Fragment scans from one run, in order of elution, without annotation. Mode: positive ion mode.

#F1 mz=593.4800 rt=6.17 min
**>70%** 591.4615 / 593.4772
**10-30%** 299.1280 / 337.2400 / 339.2466 / 437.2932 / 529.3370 / 547.3420 / 549.3467 / 561.4993
**<10%** 169.0941 / 176.9875 / 185.0073 / 211.1692 / 277.2259 / 290.8408 / 296.8656 / 308.0754 / 310.3102 / 319.2251 / 320.2272 / 372.1191 / 391.1689 / 486.3162 / 526.3032 / 548.3551 / 549.2764 / 591.3604

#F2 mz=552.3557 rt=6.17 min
**>70%** 550.6345
**10-30%** 529.3442 / 549.4464
**<10%** 106.9497 / 166.0730 / 167.1088 / 195.1807 / 205.1153 / 271.1222 / 282.2892 / 295.2692 / 297.1395 / 302.1434 / 331.2434 / 357.3600 / 365.8563 / 389.9701 / 391.0020 / 432.0321 / 439.1935 / 464.6970 / 485.4346 / 492.4509 / 501.4696 / 502.4745 / 507.0538 / 518.4617 / 531.3465

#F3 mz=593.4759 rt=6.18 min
**>70%** 591.4609 / 593.4716
**10-30%** 279.1255 / 299.2585 / 310.3044 / 327.3320 / 337.2338 / 339.2563 / 529.3325 / 533.4841 / 591.3735
**<10%** 124.0900 / 125.0947 / 141.1272 / 143.0462 / 179.1471 / 255.0916 / 263.2433 / 295.2103 / 299.0987 / 320.2329 / 321.2457 / 359.3268 / 384.7398 / 399.2141 / 523.0988 / 545.1384 / 590.4882

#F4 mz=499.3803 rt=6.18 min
**>70%** 124.0853 / 162.9056 / 217.0463 / 278.9411 / 284.8110 / 306.0110 / 442.2957 / 460.9755
**30-70%** 140.0684 / 160.0838 / 190.9012 / 277.8456 / 291.2188 / 326.8897 / 326.9172 / 344.0015 / 457.3920 / 461.1483 / 461.2042 / 475.4012 / 476.3973 / 497.2271 / 497.3105

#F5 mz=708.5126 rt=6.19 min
**>70%** 663.4566
**30-70%** 607.3865 / 664.4611
**10-30%** 303.0419 / 358.1611 / 369.3528 / 384.1429 / 439.2064 / 495.2554 / 552.3246 / 553.3358 / 608.3817 / 665.4658 / 705.3934 / 705.5712 / 708.5081
**<10%** 322.1912 / 373.2457 / 383.3236 / 410.9832 / 443.2594 / 457.8319 / 544.6340 / 551.3215 / 601.2210 / 651.4517 / 665.3063 / 672.4363

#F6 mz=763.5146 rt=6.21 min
**>70%** 101.0714 / 184.0757
**10-30%** 183.1234 / 321.2352 / 435.8109 / 465.6997 / 579.6738 / 589.7619 / 694.9483 / 760.5897 / 760.6524 / 761.6080
**<10%** 185.0830 / 266.1435 / 275.1267 / 286.9061 / 318.6894 / 343.2340 / 344.2180 / 370.3569 / 467.7365 / 539.8699 / 591.5190 / 642.4846 / 648.4703 / 706.5015 / 718.6880 / 729.3595

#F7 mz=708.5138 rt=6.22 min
**>70%** 663.4502
**30-70%** 495.2669 / 551.3331 / 607.3964 / 664.4478 / 708.5159
**10-30%** 439.1994 / 552.3337 / 665.4527
**<10%** 147.0007 / 175.0367 / 184.8873 / 216.9259 / 307.7878 / 338.2216 / 360.7297 / 361.2337 / 363.1700 / 458.6762 / 475.2711 / 496.2768 / 582.3785 / 608.3991 / 609.4326 / 647.4919 / 660.9706 / 692.2976 / 706.5110

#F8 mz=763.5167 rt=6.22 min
**>70%** 101.0723 / 184.0754
**10-30%** 132.0556 / 135.9731 / 186.0845 / 289.9114 / 357.2493 / 594.4756 / 599.4781 / 699.3392 / 726.9559 / 759.6282 / 760.5109 / 760.5785
**<10%** 177.0393 / 205.0972 / 281.1961 / 450.3610 / 523.3510 / 570.6536 / 591.4933 / 621.4046 / 621.5632 / 625.4191 / 669.3846 / 703.7565 / 725.1651 / 761.3580

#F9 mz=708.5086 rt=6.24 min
**>70%** 607.3940 / 663.4553
**30-70%** 495.2640 / 551.3306 / 664.4570 / 708.5167
**10-30%** 439.2021 / 496.2771 / 552.3340 / 608.3864 / 609.3994 / 665.4634
**<10%** 90.9689 / 93.0704 / 182.9884 / 253.8369 / 365.1524 / 383.1379 / 492.5141 / 497.2702 / 498.2014 / 548.4415 / 553.3342 / 582.4880 / 591.2924 / 664.4036 / 664.6227 / 705.5178

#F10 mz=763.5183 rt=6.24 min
**>70%** 101.0716 / 184.0738
**10-30%** 319.2299 / 593.3221 / 719.3287 / 760.6512
**<10%** 185.0780 / 221.0679 / 221.0918 / 300.0137 / 320.2470 / 340.1766 / 408.9408 / 415.1290 / 445.1839 / 483.2726 / 563.4675 / 591.4658 / 597.4446 / 601.4844 / 621.4869 / 643.4352 / 648.7202 / 716.5334 / 725.3616 / 744.3517 / 760.6025 / 760.8533

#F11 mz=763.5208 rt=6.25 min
**>70%** 101.0713
**30-70%** 184.0761
**10-30%** 100.1165 / 599.4537 / 760.5851 / 761.6014
**<10%** 199.0696 / 307.1988 / 352.8086 / 361.1570 / 419.1617 / 455.1075 / 591.9711 / 599.2347 / 600.4826 / 601.4880 / 608.3040 / 621.4897 / 625.4235 / 636.6316 / 643.4259 / 664.3235 / 696.3060 / 700.6285 / 718.0828 / 743.3604 / 744.2813 / 760.1644

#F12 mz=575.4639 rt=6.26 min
**>70%** 575.4644
**10-30%** 175.0394 / 486.4774 / 543.4870 / 559.4879 / 561.4862 / 573.3542 / 573.3864 / 573.4447 / 573.5009
**<10%** 113.0957 / 115.9597 / 166.1337 / 193.1249 / 243.2121 / 277.1983 / 300.2564 / 301.2218 / 302.8266 / 326.8820 / 343.7797 / 389.3806 / 435.3321 / 487.2990 / 490.3802 / 560.4883 / 572.3961 / 573.2798

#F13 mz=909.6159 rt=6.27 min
**>70%** 247.1672
**30-70%** 248.1702
**10-30%** 130.0325 / 230.1399 / 305.9835 / 685.4442 / 686.4383 / 743.3340 / 841.6001
**<10%** 107.9645 / 124.0861 / 125.0938 / 184.8967 / 243.1176 / 295.9726 / 306.9759 / 321.8607 / 341.2067 / 369.1393 / 389.9715 / 505.6732 / 575.4656 / 626.4177 / 690.4778 / 767.3178 / 789.2198 / 827.2352 / 869.3133

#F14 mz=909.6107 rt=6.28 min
**>70%** 247.1682
**30-70%** 124.0863
**10-30%** 165.1158 / 175.1504 / 248.1761 / 267.2155 / 305.9853 / 607.5014 / 629.1039 / 685.4419 / 686.4388 / 865.2944
**<10%** 125.0846 / 228.9486 / 246.2452 / 265.9746 / 367.1389 / 473.3666 / 478.0931 / 547.4262 / 577.4834 / 589.3688 / 618.9326 / 623.3661 / 683.3879 / 775.5206 / 869.2401 / 886.2866

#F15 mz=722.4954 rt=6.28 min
**>70%** 685.4365
**30-70%** 686.4404
**10-30%** 551.3272 / 607.3899
**<10%** 208.9138 / 663.4482

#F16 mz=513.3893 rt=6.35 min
**>70%** 513.3903
**<10%** 82.9442 / 95.0838 / 119.9594 / 139.0164 / 148.9373 / 158.9658 / 200.9593 / 225.8822 / 228.9568 / 256.2661 / 267.0079 / 270.9944 / 312.9684 / 319.8530 / 345.0689 / 347.1809 / 351.7855 / 378.2652 / 399.2125 / 448.7926 / 463.7592 / 470.3231 / 504.9000 / 507.3380 / 508.0452 / 510.2571 / 511.3877

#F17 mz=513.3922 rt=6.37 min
**>70%** 513.3873
**10-30%** 80.9478
**<10%** 142.9411 / 162.0127 / 176.0652 / 203.0662 / 229.2488 / 235.0374 / 268.9442 / 284.8158 / 286.8417 / 304.9785 / 312.0247 / 340.9062 / 375.0221 / 393.3086 / 398.1953 / 400.7245 / 411.2310 / 453.3514 / 457.4300 / 470.3415 / 479.4205 / 481.4120 / 509.8341 / 510.5261 / 510.5936 / 511.3224

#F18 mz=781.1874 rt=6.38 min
**>70%** 781.1866
**30-70%** 184.0742
**10-30%** 355.0703
**<10%** 107.9654 / 117.1115 / 122.1016 / 135.0815 / 234.2341 / 251.9671 / 297.0879 / 297.2578 / 299.0603 / 342.7650 / 356.0635 / 357.0661 / 358.0716 / 359.0486 / 371.1046 / 372.1054 / 373.1060 / 446.2468 / 448.1222 / 614.3088 / 625.4279 / 627.4243 / 661.4269 / 769.1324 / 779.5048

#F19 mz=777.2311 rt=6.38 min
**>70%** 355.0706 / 371.1011
**30-70%** 223.0627 / 445.1187
**10-30%** 113.0723 / 184.0730 / 251.1876 / 267.0008 / 281.0500 / 283.0490 / 286.0123 / 299.0611 / 300.0604 / 315.6930 / 341.0140 / 356.0672 / 357.0688 / 359.0169 / 372.1081 / 383.9698 / 439.8714 / 446.1330 / 462.9982 / 520.1353 / 635.2742 / 636.8085 / 742.2289 / 775.5436

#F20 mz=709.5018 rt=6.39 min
**>70%** 663.4566
**30-70%** 551.3268 / 664.4545
**10-30%** 495.2650 / 496.2702 / 552.3270 / 607.3919 / 665.4532 / 707.1558
**<10%** 209.0430 / 222.0240 / 323.0010 / 370.3740 / 376.8062 / 383.1493 / 390.8976 / 423.9058 / 440.9718 / 486.1498 / 499.2900 / 521.3845 / 535.3705 / 554.3369 / 586.3623 / 608.4238 / 627.4608 / 664.5063 / 671.3482

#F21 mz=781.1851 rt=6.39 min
**>70%** 781.1874
**10-30%** 184.0768 / 355.0734 / 357.0650
**<10%** 107.9689 / 124.0110 / 124.0838 / 223.0643 / 281.0627 / 282.0568 / 297.0870 / 298.9926 / 299.0647 / 301.0648 / 356.0698 / 359.0293 / 371.1071 / 372.0983 / 373.1066 / 374.1021 / 402.7418 / 430.0813 / 445.1293 / 446.1160 / 447.1157 / 504.1049 / 520.1374 / 612.8993

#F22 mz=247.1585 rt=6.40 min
**>70%** 124.0882
**10-30%** 206.1468
**<10%** 80.9471 / 81.8719 / 93.0248 / 125.0909 / 148.0915 / 149.0966 / 165.1156 / 189.1144 / 190.1131 / 222.8691 / 224.8766 / 228.2341 / 230.8905 / 240.8811 / 242.8732

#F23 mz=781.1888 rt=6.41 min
**>70%** 781.1881
**30-70%** 184.0745
**10-30%** 355.0713 / 358.0704 / 359.0731 / 373.1013 / 431.0934
**<10%** 80.9464 / 124.9989 / 221.9740 / 223.0649 / 224.0656 / 242.8478 / 267.0041 / 283.0460 / 297.0777 / 341.0207 / 356.0642 / 359.0262 / 371.1095 / 371.1518 / 372.1012 / 430.0934 / 446.1259 / 489.0659 / 520.1418 / 529.1428 / 702.1245

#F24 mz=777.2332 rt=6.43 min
**>70%** 184.0761 / 281.0477 / 355.0708 / 356.0753 / 371.1016
**30-70%** 115.0903 / 162.9973 / 214.9791 / 223.0661 / 223.0978 / 267.9948 / 297.0798 / 299.0610 / 301.0582 / 342.0211 / 343.7729 / 359.0338 / 372.1015 / 430.0873 / 437.7799 / 445.1290 / 578.4487 / 663.4577 / 742.3043 / 743.1922
**10-30%** 379.0938 / 429.0963 / 506.6640

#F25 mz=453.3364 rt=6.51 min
**>70%** 453.3334
**10-30%** 123.1179 / 158.9700 / 184.1322 / 187.0369 / 189.0412 / 217.9279 / 284.8246 / 284.9148 / 296.8675 / 342.7751 / 447.7193
**<10%** 114.9469 / 188.0383 / 204.9906 / 205.0491 / 229.0050 / 248.9812 / 249.9361 / 251.1161 / 257.1395 / 316.7840 / 319.1565 / 394.3314 / 397.1848 / 436.4256 / 449.7144 / 451.3677

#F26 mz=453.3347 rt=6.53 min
**>70%** 187.0380 / 453.3354
**10-30%** 188.0410
**<10%** 80.9470 / 157.0237 / 158.9857 / 162.9050 / 173.0910 / 203.0273 / 205.0531 / 206.9037 / 217.9007 / 245.2247 / 253.1436 / 254.8259 / 266.0070 / 281.2572 / 285.1789 / 294.8963 / 301.9055 / 302.8281 / 342.7779 / 367.1708 / 381.7869 / 392.9651 / 415.1847 / 426.8131 / 446.1304

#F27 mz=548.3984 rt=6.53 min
**>70%** 548.4054
**30-70%** 80.9489 / 95.0858 / 133.1010 / 151.1105 / 158.1101 / 183.1197 / 184.8895 / 197.9305 / 224.1608 / 237.1682 / 337.2442 / 380.6724 / 457.3531 / 458.3505 / 545.3975 / 545.4623 / 545.4905 / 546.4154
**10-30%** 93.0734 / 123.1162 / 171.1174 / 174.1396 / 191.0358 / 209.8768 / 267.0991 / 285.2965 / 310.0435

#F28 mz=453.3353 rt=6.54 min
**>70%** 187.0371 / 453.3355
**<10%** 80.9466 / 90.9806 / 163.9078 / 175.0343 / 184.8931 / 188.0450 / 189.0432 / 205.0475 / 216.9205 / 219.0043 / 285.0352 / 366.2331 / 390.2034 / 399.2580 / 419.4139 / 451.3347

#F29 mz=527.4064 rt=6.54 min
**>70%** 527.4071
**10-30%** 190.9057
**<10%** 162.9067 / 185.8888 / 190.0922 / 191.9102 / 192.9064 / 197.1355 / 206.9058 / 208.9059 / 209.9202 / 214.0561 / 244.8427 / 265.9628 / 283.2639 / 299.1165 / 381.3035 / 397.9379 / 466.7847 / 482.4923 / 489.4615 / 489.8096 / 507.4846 / 524.6058 / 525.2211 / 525.2635 / 525.2947 / 525.4174

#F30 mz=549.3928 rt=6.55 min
**>70%** 549.3968
**30-70%** 144.0945 / 195.1188
**10-30%** 96.0912 / 131.0898 / 142.9385 / 145.1031 / 160.1226 / 169.0984 / 171.1198 / 188.1756 / 209.1315 / 213.1225 / 235.1443 / 252.2793 / 277.8840 / 284.2160 / 298.3470 / 323.2607 / 332.2619 / 342.2349 / 394.3244 / 441.3735 / 457.3476 / 532.4149 / 547.4327 / 547.4705 / 547.5079

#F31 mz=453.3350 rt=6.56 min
**>70%** 187.0393 / 453.3348
**<10%** 80.9475 / 103.1057 / 153.0303 / 163.9949 / 184.8871 / 188.0268 / 188.0462 / 205.0365 / 216.9186 / 239.1520 / 253.1089 / 270.3198 / 274.1846 / 284.8084 / 326.1646 / 329.3071 / 367.1471 / 381.1971 / 385.3098 / 391.2435 / 417.2615 / 451.2996

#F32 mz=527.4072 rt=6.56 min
**>70%** 527.4098
**10-30%** 190.9062
**<10%** 107.9667 / 142.9364 / 165.0518 / 173.1177 / 184.8856 / 208.9075 / 226.2177 / 269.2509 / 283.1998 / 284.8124 / 312.8122 / 320.8780 / 326.0302 / 337.1973 / 365.0998 / 367.0519 / 367.7434 / 369.3514 / 387.2790 / 430.4209 / 456.0122 / 469.3232 / 473.4776 / 485.3732 / 519.3025 / 525.2225

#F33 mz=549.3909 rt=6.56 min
**>70%** 549.3896
**30-70%** 95.0851 / 159.1209
**10-30%** 77.0383 / 90.9772 / 99.1179 / 119.0890 / 145.1041 / 158.0892 / 165.0728 / 177.1489 / 186.1537 / 195.1076 / 209.1360 / 213.1472 / 238.1664 / 249.0507 / 254.8281 / 261.1646 / 277.1800 / 319.2416 / 386.2526 / 391.2849 / 456.3575 / 546.5278 / 547.2769 / 547.3892 / 547.5129

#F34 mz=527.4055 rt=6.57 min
**>70%** 527.4048
**10-30%** 133.0867 / 190.9002 / 192.0833 / 359.1563 / 394.9893 / 525.4188
**<10%** 189.0413 / 226.9507 / 237.1117 / 240.9187 / 242.8544 / 290.0625 / 298.9140 / 337.1866 / 381.7620 / 384.9196 / 385.1341 / 388.7795 / 416.1580 / 441.3707 / 446.7211 / 456.8540 / 482.9541 / 486.3582 / 489.1034 / 492.3815 / 525.1724

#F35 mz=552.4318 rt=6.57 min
**>70%** 550.6289
**10-30%** 185.1309 / 549.3853 / 550.4174
**<10%** 119.0877 / 123.0802 / 131.0859 / 133.1026 / 151.1124 / 161.1289 / 171.1182 / 173.1326 / 177.0907 / 179.0856 / 191.1552 / 199.1458 / 209.1358 / 214.1709 / 223.1443 / 246.1455 / 265.2016 / 266.2012 / 305.2146 / 338.2717 / 361.2818 / 457.3520 / 458.3588 / 537.4896

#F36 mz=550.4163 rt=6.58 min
**>70%** 119.0857 / 145.1005 / 183.1164 / 550.4197
**30-70%** 109.1017 / 133.1005 / 146.1064 / 187.1515 / 196.1242 / 239.1435 / 239.1751 / 305.2319 / 548.4052
**10-30%** 160.9975 / 163.1143 / 173.1341 / 184.1173 / 198.1445 / 200.1561 / 212.1158 / 275.2060 / 277.1941 / 282.2839 / 284.8274 / 289.1965 / 413.2746 / 458.3535 / 547.4063

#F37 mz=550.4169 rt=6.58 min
**>70%** 550.4189
**30-70%** 145.1020 / 173.1347 / 174.1368 / 197.1304 / 458.3464
**10-30%** 91.0534 / 119.0854 / 120.0871 / 121.0999 / 133.1032 / 135.0812 / 143.0901 / 147.1195 / 159.1160 / 184.1257 / 207.1207 / 208.1241 / 223.1494 / 243.2046 / 291.2084 / 337.2680 / 355.0831 / 459.3558 / 460.3576 / 507.5381 / 517.4897 / 547.4636

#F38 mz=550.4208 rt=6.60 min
**>70%** 550.4189
**30-70%** 157.1026 / 197.1347 / 458.3574
**10-30%** 119.0840 / 121.1017 / 142.9329 / 143.0868 / 145.1044 / 147.1189 / 159.1203 / 167.0849 / 173.1359 / 185.1348 / 189.1667 / 195.1134 / 199.1505 / 201.1566 / 207.1135 / 221.1331 / 222.1410 / 237.1622 / 261.1648 / 289.1900 / 333.2499 / 381.3009 / 459.3590 / 547.4768

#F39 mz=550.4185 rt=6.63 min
**>70%** 550.4160
**30-70%** 458.3570
**10-30%** 105.0699 / 109.1007 / 121.1017 / 131.0889 / 133.0989 / 135.1167 / 146.1124 / 147.1177 / 157.1014 / 159.1126 / 172.1249 / 173.1340 / 183.1169 / 185.1309 / 197.1362 / 199.1499 / 201.1665 / 203.1836 / 209.1335 / 210.1427 / 211.1470 / 225.1643 / 227.1804 / 263.1805 / 267.2101 / 460.3702

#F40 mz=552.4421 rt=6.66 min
**>70%** 550.6332
**10-30%** 460.3737 / 550.4185
**<10%** 109.1035 / 119.0875 / 131.0902 / 143.0852 / 157.1003 / 159.1162 / 161.1379 / 171.1185 / 173.1330 / 174.1385 / 175.1559 / 179.0836 / 209.1334 / 211.1501 / 216.9267 / 219.1803 / 227.1860 / 273.1640 / 283.2652 / 329.2164 / 349.2619 / 428.2897 / 444.3378 / 458.3634 / 538.5000

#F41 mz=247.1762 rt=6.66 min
**>70%** 124.0879
**10-30%** 80.9474 / 125.0915
**<10%** 124.0609 / 148.0870 / 149.0930 / 165.1125 / 189.0920 / 189.1159 / 206.1457 / 207.1452 / 230.1371

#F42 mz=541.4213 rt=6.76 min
**>70%** 541.4193
**10-30%** 208.8905
**<10%** 153.9775 / 169.1596 / 209.0781 / 223.0682 / 223.9997 / 256.2625 / 261.1182 / 264.8546 / 282.2829 / 283.2778 / 284.2893 / 311.2911 / 314.9637 / 318.1887 / 321.1763 / 324.8143 / 327.2054 / 407.1624 / 409.3313 / 424.3901 / 475.9601 / 496.8539 / 538.3422 / 538.4755 / 538.5499 / 539.4947

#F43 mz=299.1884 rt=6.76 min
**>70%** 80.9491 / 119.9549 / 185.0800 / 241.0694 / 270.8900
**30-70%** 261.1044 / 284.2900

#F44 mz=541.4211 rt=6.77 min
**>70%** 541.4215
**<10%** 80.9452 / 97.0981 / 139.1468 / 175.0399 / 216.9207 / 234.8926 / 245.8526 / 283.2819 / 300.2994 / 300.8068 / 311.3166 / 312.3086 / 371.7917 / 376.8915 / 380.7628 / 424.6759 / 437.8232 / 468.8026 / 476.9834 / 496.3807 / 498.2733 / 499.2876 / 499.4245 / 506.4476 / 514.2518 / 538.3668 / 538.5380

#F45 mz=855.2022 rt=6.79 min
**>70%** 855.2061
**30-70%** 371.1016
**10-30%** 299.0598 / 355.0735 / 356.0768 / 357.0676 / 359.0356 / 361.0273 / 372.0945 / 373.0975 / 415.0388 / 430.0922 / 431.1015 / 447.1237 / 448.1231
**<10%** 191.0058 / 223.0595 / 281.0540 / 282.0507 / 283.0540 / 285.0154 / 341.0262 / 342.0279 / 363.1758 / 445.1362 / 449.1126 / 504.1225 / 685.2366

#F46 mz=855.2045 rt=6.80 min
**>70%** 855.2098
**10-30%** 341.0182 / 355.0716 / 356.0686 / 357.0713 / 371.1007
**<10%** 223.0679 / 268.9967 / 299.0599 / 301.0618 / 310.3615 / 343.0122 / 359.0239 / 372.0934 / 373.0980 / 431.0767 / 445.1209 / 446.1255 / 447.1154 / 448.1226 / 464.1466 / 519.1673 / 520.1325 / 578.1246 / 808.5928 / 852.2622 / 853.2380 / 853.2882

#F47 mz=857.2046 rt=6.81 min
**>70%** 855.1989
**30-70%** 857.2125
**10-30%** 362.0298 / 372.1018 / 563.4006
**<10%** 80.9472 / 131.1361 / 136.8577 / 184.8895 / 191.8797 / 208.8920 / 296.8705 / 300.0638 / 343.0092 / 349.0002 / 371.1103 / 401.7266 / 481.0047 / 512.8151 / 596.8190 / 606.6895 / 635.1801 / 676.9036 / 685.4604 / 693.3978 / 725.5416 / 823.5731 / 855.1251

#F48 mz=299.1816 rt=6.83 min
**>70%** 299.1858
**10-30%** 231.0768 / 243.0622 / 283.1707
**<10%** 80.9475 / 150.0685 / 151.9279 / 165.0952 / 182.1286 / 184.8907 / 233.0031 / 280.0168

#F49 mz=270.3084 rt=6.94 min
**>70%** 160.0629 / 230.1434 / 254.2529
**30-70%** 135.0057 / 213.0181 / 213.9889

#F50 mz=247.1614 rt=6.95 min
**>70%** 124.0882
**10-30%** 125.0912 / 247.1642
**<10%** 80.9482 / 83.0600 / 118.0311 / 206.1432

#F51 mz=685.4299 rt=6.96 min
**>70%** 685.4340
**<10%** 140.9033 / 144.0054 / 158.9635 / 163.1145 / 177.0090 / 206.8993 / 216.9339 / 238.1150 / 251.2777 / 264.9293 / 276.1928 / 342.7743 / 370.0538 / 378.2397 / 388.8083 / 416.7747 / 462.2508 / 531.2651 / 616.6887 / 629.4203 / 640.2272 / 643.0109 / 644.2179 / 647.3546 / 650.9962 / 683.4522 / 683.6274

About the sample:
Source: Homo sapiens
Acquired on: maXis
Preparation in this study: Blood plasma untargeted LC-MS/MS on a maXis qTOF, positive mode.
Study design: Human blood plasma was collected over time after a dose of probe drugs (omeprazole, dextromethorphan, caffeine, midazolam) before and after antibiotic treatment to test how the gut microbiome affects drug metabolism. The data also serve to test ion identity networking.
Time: 030 min after dosing
Treatment: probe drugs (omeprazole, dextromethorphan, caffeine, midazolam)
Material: blood plasma
Method: LC-MS/MS positive mode maXis
Clinical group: before antibiotics
Data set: INN - Drug Metabolism Blood
Accession: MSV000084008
